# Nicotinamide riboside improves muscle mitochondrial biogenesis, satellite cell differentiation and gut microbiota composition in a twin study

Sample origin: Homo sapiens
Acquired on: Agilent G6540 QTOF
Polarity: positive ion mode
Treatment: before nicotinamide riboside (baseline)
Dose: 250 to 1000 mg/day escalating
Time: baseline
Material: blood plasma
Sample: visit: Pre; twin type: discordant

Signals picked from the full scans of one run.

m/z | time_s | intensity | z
300.289 | 28 | 4.6e3 | -
523.433 | 28 | 3.0e3 | -
541.296 | 28 | 2.9e3 | -
639.529 | 28 | 2.8e3 | -
302.138 | 29 | 3.0e4 | 1
415.211 | 29 | 2.4e4 | -
239.128 | 29 | 1.8e4 | -
284.128 | 29 | 1.8e4 | -
432.239 | 29 | 1.4e4 | -
512.416 | 29 | 1.2e4 | -
163.075 | 29 | 1.1e4 | -
556.442 | 29 | 8.9e3 | -
324.201 | 29 | 8.2e3 | 1
183.078 | 29 | 8.1e3 | -
315.134 | 29 | 7.7e3 | -
315.195 | 29 | 5.2e3 | -
600.468 | 29 | 5.1e3 | -
698.360 | 29 | 5.0e3 | -
672.379 | 29 | 4.3e3 | -
417.336 | 29 | 3.5e3 | -
117.091 | 29 | 3.4e3 | -
628.501 | 29 | 2.4e3 | -
387.193 | 29 | 8.2e4 | 1
207.159 | 29 | 7.7e4 | -
431.316 | 29 | 1.6e4 | 1
201.055 | 29 | 1.5e4 | 1
431.232 | 29 | 1.4e4 | -
200.165 | 29 | 1.0e4 | -
131.106 | 29 | 9.8e3 | -
73.064 | 29 | 6.5e3 | -
109.101 | 29 | 5.1e3 | -
804.458 | 29 | 4.5e3 | -
644.495 | 29 | 4.2e3 | -
127.111 | 29 | 3.5e3 | -
688.520 | 29 | 3.2e3 | -
512.271 | 29 | 2.8e3 | -
182.058 | 30 | 2.1e4 | -
224.186 | 30 | 1.4e4 | -
165.031 | 30 | 1.2e4 | -
338.181 | 30 | 9.3e3 | -
